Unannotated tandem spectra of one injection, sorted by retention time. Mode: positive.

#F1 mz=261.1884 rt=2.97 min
124.9844 15
137.0294 14
160.0750 16
173.0928 18
177.1024 17
183.1347 100
215.0837 15
221.1133 19
233.1202 22
259.1339 24

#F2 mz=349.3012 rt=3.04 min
106.0719 35
109.0991 42
149.0944 48
156.0932 42
165.0540 65
175.0736 39
231.1026 67
287.1616 43
347.1436 52
347.1839 100

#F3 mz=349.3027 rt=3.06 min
109.0998 89
131.0830 38
137.0945 38
149.0925 50
179.0666 43
189.0901 43
195.0929 38
287.1682 56
331.1905 64
347.1818 100

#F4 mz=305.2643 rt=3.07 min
109.0644 100
109.1014 59
117.0684 57
167.1066 63
189.1267 52
197.1315 82
247.1308 52
263.1663 85
287.1698 60
289.1838 57

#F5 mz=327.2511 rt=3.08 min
72.0616 43
109.0681 100
125.0267 46
209.1160 55
223.0925 48
249.1440 84
267.2666 47
291.1949 83
309.2005 55
325.1726 49

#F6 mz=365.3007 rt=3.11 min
145.0964 12
161.0967 10
167.0668 13
179.1057 9
205.0866 19
287.1636 11
289.1413 100
303.1649 13
331.1593 10
363.1732 26

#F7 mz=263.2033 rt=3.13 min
109.0649 13
119.0835 14
137.0961 16
143.0859 13
161.0938 19
162.1036 13
179.1049 13
201.0881 17
208.1064 14
261.1087 100

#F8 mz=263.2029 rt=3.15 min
137.0945 21
147.0783 23
147.1147 17
161.0961 15
171.1174 16
177.0867 37
181.0808 17
197.1158 38
247.1334 22
261.1089 100

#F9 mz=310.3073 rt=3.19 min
121.1023 99
133.0922 79
137.0947 80
144.0736 100
163.1182 83
173.0641 82
198.1225 96
223.1300 96
263.1258 87
292.1999 91

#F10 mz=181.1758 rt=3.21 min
91.0516 24
101.0016 28
105.0743 18
107.0852 48
121.1002 28
135.1165 32
139.1089 16
145.1005 22
145.1285 15
163.1129 100

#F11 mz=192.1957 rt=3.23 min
93.0702 12
119.0488 100
123.1138 12
131.0894 11
139.0923 12
147.1174 13
149.9656 12
156.0927 15
167.9431 12
183.0883 12

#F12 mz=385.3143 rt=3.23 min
107.0492 10
111.0403 12
137.0583 16
137.1003 10
181.0774 10
203.1027 27
305.1359 100
307.1276 11
311.1787 10
327.1877 10

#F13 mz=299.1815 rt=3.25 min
122.0959 50
183.0771 47
200.0815 60
211.0760 54
223.1347 60
256.0737 83
283.0576 44
284.0676 100
284.1190 43
297.2050 69

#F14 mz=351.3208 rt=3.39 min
191.1033 29
207.0978 100
209.1146 30
262.1526 15
264.1675 18
295.1334 17
305.1745 48
333.2046 32
334.2099 23
349.1971 62

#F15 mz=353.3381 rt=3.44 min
180.1106 19
191.1042 25
207.0980 10
209.1152 26
265.1421 10
305.1721 17
307.1880 100
308.1912 17
335.2185 18
351.2138 91

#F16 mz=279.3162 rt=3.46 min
107.0859 26
121.0994 52
123.1139 25
135.1184 24
157.1030 26
181.1598 26
235.1667 20
261.2203 57
277.1764 36
277.2153 100

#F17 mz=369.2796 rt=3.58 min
97.0620 42
235.1285 100
247.1718 33
264.1595 33
267.0665 29
273.1807 43
303.1625 45
309.1468 82
310.1478 33
367.1573 33

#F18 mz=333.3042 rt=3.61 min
105.0802 26
143.0864 43
145.0993 38
149.0966 100
157.0975 27
158.1083 33
245.1701 25
255.1694 33
315.1908 72
331.1919 34

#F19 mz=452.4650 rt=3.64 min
225.2229 25
235.2050 16
253.2132 27
299.2036 64
308.2085 100
308.7108 40
309.1735 34
327.1828 54
328.1847 18
345.1973 23

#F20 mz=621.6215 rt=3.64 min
253.2126 4
311.2180 18
315.1905 48
316.1919 5
333.2011 100
334.2035 27
335.2169 12
565.4084 4

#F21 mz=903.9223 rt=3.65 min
309.1729 20
327.1833 25
345.1932 23
579.3937 38
580.3937 11
597.4047 24
598.4089 9
615.4142 100
616.4155 29
617.4186 12

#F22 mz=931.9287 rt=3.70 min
315.1907 43
333.1999 99
334.2032 15
355.1815 45
373.1876 12
607.3894 11
625.4050 11
643.4108 100
644.4162 50
645.4025 18

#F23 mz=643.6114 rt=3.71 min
193.1182 10
311.2174 100
312.2220 12
333.2011 10
343.1457 7
352.2193 11
353.2275 43
354.2314 18
355.1877 22
357.1982 19

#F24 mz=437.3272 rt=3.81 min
172.1010 67
196.1350 69
220.9371 74
239.1633 72
242.1766 68
242.2881 71
328.1334 68
341.1079 73
355.1904 73
393.2341 100

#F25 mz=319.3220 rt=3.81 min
239.1614 100
240.1644 18
275.2025 5

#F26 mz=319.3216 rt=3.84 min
119.0842 10
145.0993 11
157.1031 11
177.0884 7
179.0718 7
235.1613 7
239.1613 100
240.1611 17
241.1570 7
301.2230 7

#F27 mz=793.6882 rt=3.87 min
184.1233 5
377.2404 7
379.2466 27
380.2530 10
381.2517 7
437.0553 5
437.1928 100
438.1942 38
439.1999 5
440.1921 4

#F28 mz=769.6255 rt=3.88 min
255.1403 5
305.1776 5
351.2110 6
355.1853 31
356.1928 5
379.2455 9
413.2042 6
437.1912 100
438.1955 36
551.1884 5

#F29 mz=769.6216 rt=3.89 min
260.1675 4
305.3275 5
327.1805 5
355.1864 16
356.1908 7
374.2674 4
379.2458 5
437.1927 100
438.1967 16
439.1968 11

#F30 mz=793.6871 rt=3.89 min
257.0830 6
319.2218 8
379.2445 41
380.2463 10
437.1933 100
438.1938 31
438.2343 9
439.1901 7
749.5521 6
791.3932 7

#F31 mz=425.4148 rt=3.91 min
171.0724 25
211.0914 100
213.0950 29
231.1442 25
239.1683 42
283.1074 29
303.0582 25
305.1261 25
355.1854 27
423.2731 38

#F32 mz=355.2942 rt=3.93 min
107.0945 23
120.1058 23
207.0976 92
237.1601 29
272.1018 23
294.1610 45
297.1505 32
317.1067 29
353.2346 35
353.2654 100

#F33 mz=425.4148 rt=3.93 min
155.1049 67
185.0507 100
209.1286 75
211.0919 84
253.1487 73
327.1481 69
328.2322 67
388.1783 67
423.2329 71
423.2718 75

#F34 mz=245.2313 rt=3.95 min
174.1068 60
192.1271 64
193.0853 61
197.0954 61
201.1355 63
202.0903 62
219.9483 60
226.2694 60
236.7555 67
245.2312 100

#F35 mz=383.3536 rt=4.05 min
156.0385 25
169.0480 8
239.0858 11
239.1630 10
240.1323 13
281.1354 43
282.1441 8
365.2275 9
381.2049 20
381.2593 100

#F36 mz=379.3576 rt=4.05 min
146.0844 26
183.0727 21
191.1062 35
192.0755 22
213.1042 24
215.1977 21
232.1835 21
309.2011 25
361.2298 29
377.2276 100

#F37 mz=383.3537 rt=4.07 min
119.0878 7
156.0396 16
169.0504 12
233.0956 7
240.1358 9
269.1326 12
281.1342 47
282.1363 7
381.2089 15
381.2604 100

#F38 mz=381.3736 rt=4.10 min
127.0392 10
188.0296 12
242.9746 11
269.1370 16
278.1881 11
281.1355 49
294.1711 11
335.2174 17
379.1989 20
379.2439 100

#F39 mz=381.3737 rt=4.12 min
109.0971 11
200.1112 12
235.1272 12
281.1355 71
282.1379 19
305.1652 12
340.1296 11
362.3040 14
379.2061 21
379.2472 100

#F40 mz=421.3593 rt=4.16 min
123.0433 47
149.0255 47
181.0669 48
189.9632 48
203.1131 51
213.1503 51
227.0877 100
324.2399 51
355.1921 66
373.2009 56

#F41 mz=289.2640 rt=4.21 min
123.0542 78
158.1176 100
170.9603 75
172.0808 98
178.8965 83
209.1055 77
212.0881 87
225.9074 77
271.1670 87
287.1892 82

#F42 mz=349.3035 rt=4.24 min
194.1181 57
232.1434 71
251.1246 100
252.1431 52
277.1797 55
305.1706 52
319.2290 55
345.1563 63
347.1727 93
347.2596 60

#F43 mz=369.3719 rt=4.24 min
211.1310 42
253.1741 42
254.1838 62
289.1737 59
295.1860 100
297.2018 42
329.1810 40
351.2521 60
367.2475 49
367.2822 50

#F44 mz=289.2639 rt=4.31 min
161.0310 68
162.1116 75
175.1564 69
183.0133 67
230.9570 84
255.0490 71
267.0454 79
273.2198 100
274.2003 73
276.1608 71

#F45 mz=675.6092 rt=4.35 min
182.0859 7
231.2292 7
349.1992 100
350.1998 30
351.2094 14
371.1750 11
449.7216 6
570.5323 6
602.8279 6
673.3071 13

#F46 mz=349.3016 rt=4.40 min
170.0799 80
233.1196 81
241.0987 91
259.1154 81
260.1455 94
289.1649 80
300.0216 100
329.1743 86
347.1714 91
347.2059 94

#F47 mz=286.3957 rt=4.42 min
123.1207 81
149.0962 85
161.0512 83
171.1169 100
175.0721 85
185.0863 85
193.0554 79
221.1545 83
252.2035 92
275.9195 87

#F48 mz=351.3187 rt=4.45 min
63.9896 54
133.0974 47
195.0981 69
213.0372 49
217.1223 50
245.1005 56
257.2078 50
292.1984 53
349.1965 100
349.2425 88

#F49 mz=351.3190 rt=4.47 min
109.0658 29
144.0829 32
179.0817 28
214.1011 28
225.1249 31
293.1512 27
309.1710 27
349.1935 100
349.2354 50
349.2681 33

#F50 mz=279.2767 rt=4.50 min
139.1134 48
163.1469 52
170.1548 46
171.1216 44
219.0964 39
221.1569 41
224.2538 37
277.1740 67
277.2165 100
279.2726 42

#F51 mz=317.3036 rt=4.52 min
199.1653 15
235.1299 15
241.0952 15
267.0937 17
279.1923 33
281.2423 18
299.2032 15
315.1066 31
315.1887 19
315.2267 100

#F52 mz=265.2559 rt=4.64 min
113.0943 63
177.0894 64
183.0350 55
203.1419 100
219.1001 56
225.1105 64
230.0993 55
231.1206 70
263.1261 93
263.1970 76

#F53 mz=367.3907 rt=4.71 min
131.0719 9
155.0710 9
171.0368 11
280.2391 17
335.2550 100
336.2586 25
345.1628 18
349.2700 27
350.2792 10
365.2651 34

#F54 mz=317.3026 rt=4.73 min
139.1094 8
177.0050 8
187.1145 9
226.9925 9
283.1810 11
299.1971 100
300.1980 22
301.2101 12
315.1943 24
315.2271 41

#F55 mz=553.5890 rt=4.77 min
121.1026 8
131.0832 16
171.0886 8
195.1460 10
243.9468 10
281.1344 10
311.2179 100
312.2199 31
313.2270 11
537.4053 9

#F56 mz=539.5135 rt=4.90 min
66.9195 30
181.0707 30
211.0983 39
214.1054 36
236.8615 28
325.1601 100
326.1638 50
434.8365 29
507.4838 27
520.3854 27

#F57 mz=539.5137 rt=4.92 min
155.0682 16
156.0688 9
211.0963 7
325.1620 100
326.1644 11
327.1654 10
394.3636 7
457.1975 6
480.9917 6
507.5086 12

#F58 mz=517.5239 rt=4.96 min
115.0762 12
139.1485 15
153.0895 47
171.1016 89
179.1781 39
189.1115 69
197.1880 100
198.1919 13
303.1823 15
367.2832 29

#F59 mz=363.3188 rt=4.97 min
159.1163 44
165.9777 50
195.1329 44
241.2022 62
246.1967 55
272.0548 49
294.0432 44
322.7249 53
361.1954 97
361.2356 100

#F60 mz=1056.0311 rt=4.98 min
325.1622 35
325.2349 4
326.1606 13
327.1654 4
337.1807 5
539.3550 100
540.3578 36
541.3593 12

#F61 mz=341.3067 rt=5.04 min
137.0571 27
179.1031 8
221.1589 8
277.1788 100
277.2172 10
278.1816 25
291.1893 10
296.1555 9
323.1919 8
339.2534 10

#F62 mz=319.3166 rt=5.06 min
198.1214 39
235.2010 59
239.1615 73
253.2140 55
268.1739 45
285.2477 61
309.1702 41
310.2140 38
317.1135 38
317.2055 100

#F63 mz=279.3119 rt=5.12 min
95.0869 41
109.1001 72
123.1169 100
135.1166 36
147.1127 32
187.1503 33
209.1537 26
261.2199 53
277.1428 27
277.2146 90

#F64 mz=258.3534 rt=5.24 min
111.1191 57
159.1393 55
161.0222 62
168.1434 66
172.1401 54
229.0278 63
235.0561 54
238.2251 100
241.2598 60
256.2677 83

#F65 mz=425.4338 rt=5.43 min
235.2044 38
253.2138 43
290.1983 78
299.2039 64
299.7079 26
309.1736 100
327.1853 89
345.1972 36
416.3050 40
416.8084 28

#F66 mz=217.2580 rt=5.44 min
105.0694 41
119.0828 36
133.1013 61
147.1153 92
155.0880 65
161.1329 60
164.0953 100
173.1000 93
175.1473 44
182.1063 94

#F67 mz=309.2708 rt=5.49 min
255.1632 16
267.1623 10
271.1569 10
290.2008 85
290.7010 23
291.1638 27
291.1987 10
299.2060 100
299.7095 20
300.2061 22

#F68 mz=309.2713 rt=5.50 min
250.1452 16
290.1983 73
290.7023 30
291.1635 41
293.2025 14
297.1759 12
299.1615 12
299.2047 100
299.7086 50
300.2038 12

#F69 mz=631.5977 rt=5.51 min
293.2093 100
294.2115 23
361.1961 37
362.1987 10

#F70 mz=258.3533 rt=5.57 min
121.1012 71
181.1222 63
189.1705 80
194.1590 65
211.1295 70
219.1034 68
223.0660 67
238.2208 70
253.0406 63
256.2601 100

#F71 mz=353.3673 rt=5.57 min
217.1975 8
264.2393 8
293.2089 100
294.2089 33
295.2140 11
309.1729 11
327.2091 7
333.2016 7
351.2480 10
351.2871 11

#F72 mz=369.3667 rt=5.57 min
113.0241 7
156.0811 6
173.1519 5
197.0758 6
293.2085 100
294.2091 7
313.8798 5
342.2274 6
349.1780 6
351.2442 7

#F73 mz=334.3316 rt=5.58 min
177.1014 10
243.1535 9
258.2770 9
272.1703 9
290.2147 8
292.9736 8
293.2083 100
294.2138 23
296.2178 9
315.1925 11

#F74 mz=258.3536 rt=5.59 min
46.9599 44
110.1043 38
137.1344 37
155.1426 69
157.1128 37
171.0144 37
201.0138 43
210.0787 43
211.2052 100
212.2066 42

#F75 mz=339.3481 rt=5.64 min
171.1105 19
175.0947 23
225.2256 19
276.1829 27
279.1925 100
295.1549 19
301.1789 20
319.2962 22
337.0973 25
337.2392 20

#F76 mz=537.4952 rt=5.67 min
153.0524 17
193.0802 22
199.0549 11
255.0733 10
279.1922 100
280.1960 24
281.2484 10
323.1438 48
324.1445 15
401.2183 12

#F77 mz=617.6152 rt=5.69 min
252.1203 5
301.1749 100
302.1766 21
303.1828 7
304.2192 7
321.6649 5
327.2339 8
339.2502 17
340.2578 7
551.3818 6

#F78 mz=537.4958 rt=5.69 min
121.0990 8
279.1935 47
280.1995 16
323.1451 100
324.1435 22
327.1786 12
336.2467 10
339.2465 10
372.2647 10
401.2384 8

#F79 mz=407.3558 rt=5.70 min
149.1532 7
199.0831 7
207.0499 8
299.2768 7
336.7395 8
338.7835 8
339.2509 100
340.2505 39
361.2389 10
365.1966 9

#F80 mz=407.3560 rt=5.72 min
149.0195 6
163.1474 7
291.1741 6
330.9916 6
332.1872 6
337.2324 7
339.2497 100
340.2541 35
341.2535 15
361.2300 8

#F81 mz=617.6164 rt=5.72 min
296.2348 6
301.1746 100
302.1766 26
303.1546 6
303.1889 6
320.2141 6
327.2419 9
329.2672 6
336.2411 11
339.2509 37

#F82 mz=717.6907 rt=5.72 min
309.1741 22
310.1764 5
327.1826 20
328.1924 5
339.2486 19
345.1898 6
401.2205 100
402.2238 21
403.2266 7
419.2326 14

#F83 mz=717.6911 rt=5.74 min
309.1724 17
310.1747 5
327.1854 19
339.2497 23
345.1934 6
401.2202 100
402.2237 27
419.2324 15
625.4367 4

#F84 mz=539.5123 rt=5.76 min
199.0573 70
200.0570 11
201.0700 12
223.0927 8
323.1443 8
325.1625 100
326.1657 17
339.2484 11
340.2563 8
537.3405 35

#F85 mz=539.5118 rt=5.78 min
167.1001 6
199.0571 72
200.0603 10
226.9488 6
251.1227 5
323.1485 9
325.1620 100
326.1651 34
339.2480 7
537.3414 12

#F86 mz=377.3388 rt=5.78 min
134.0943 37
147.0755 39
291.1645 60
304.2191 38
313.7141 41
336.2401 100
336.7406 67
337.2397 51
351.1815 40
355.7376 39

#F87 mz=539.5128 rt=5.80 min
199.0569 49
200.0592 7
201.0622 5
251.1254 5
325.1623 100
326.1646 24
340.2504 5

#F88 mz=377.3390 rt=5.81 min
163.1501 77
172.1219 84
231.0830 94
294.1531 80
295.1914 80
312.3272 77
313.2281 83
315.1996 84
317.2111 78
336.2463 100

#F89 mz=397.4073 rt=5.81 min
113.0226 30
211.1324 21
254.1841 34
269.1751 22
283.1858 27
295.1888 24
309.1696 26
321.2401 40
323.2209 30
379.2818 100

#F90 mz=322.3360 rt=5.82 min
125.0705 13
137.0600 20
139.1219 16
206.1262 13
213.1756 12
268.9630 12
281.2419 13
302.1959 12
305.2112 100
306.2165 23

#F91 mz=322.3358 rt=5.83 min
137.0580 93
138.0609 35
149.0997 20
159.1192 22
163.1145 21
207.1387 20
259.2500 25
277.2164 23
305.2103 100
306.2112 23

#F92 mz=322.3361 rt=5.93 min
136.9060 58
149.9707 67
156.1340 60
157.0403 71
182.0524 59
245.8912 56
256.1516 65
277.2088 65
320.2300 94
320.2677 100

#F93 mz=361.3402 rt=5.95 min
89.1119 11
147.0222 10
163.1498 10
190.0936 11
233.2016 12
261.1446 10
302.1747 13
314.1777 10
342.2066 12
359.2169 100

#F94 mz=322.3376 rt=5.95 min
159.1164 38
188.1072 50
194.9413 45
217.1854 52
261.2203 43
266.2285 38
273.2245 46
279.2064 54
303.2270 46
320.2578 100

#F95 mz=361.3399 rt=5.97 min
122.0378 19
189.0870 29
199.1138 22
258.1552 21
272.1765 35
293.2127 21
313.1701 44
315.1922 20
323.2688 19
359.2206 100

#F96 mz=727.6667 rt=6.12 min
145.0303 98
189.0460 87
291.1598 81
322.1813 73
390.2537 74
393.1086 76
424.2844 73
430.9291 73
445.1328 100
470.2749 74

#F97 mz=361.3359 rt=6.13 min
141.0662 53
154.0862 52
162.1494 54
165.0838 51
195.1214 100
199.1104 54
279.1556 53
284.0781 54
285.2866 62
341.1570 57

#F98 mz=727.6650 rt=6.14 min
180.9928 90
339.1240 81
369.1578 88
369.9343 77
386.2354 85
429.2098 98
437.1566 88
545.2840 98
650.4211 100
697.8483 79

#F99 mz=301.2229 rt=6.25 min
129.0569 67
133.1013 56
142.0750 59
147.1183 53
179.1083 66
179.1775 63
202.0781 58
259.1634 52
299.2405 83
301.2192 100

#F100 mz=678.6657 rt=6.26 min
120.9910 100
141.0925 90
163.1114 78
173.0597 72
179.9320 75
193.1202 75
200.9540 78
481.0039 76
510.2986 81
517.3116 99

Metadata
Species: Cyanobacteria
Mass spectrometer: maXis
Preparation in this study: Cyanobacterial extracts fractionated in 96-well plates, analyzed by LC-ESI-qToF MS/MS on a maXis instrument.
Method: LC-ESI-qToF MS/MS, maXis
Study: Cyanobacteria
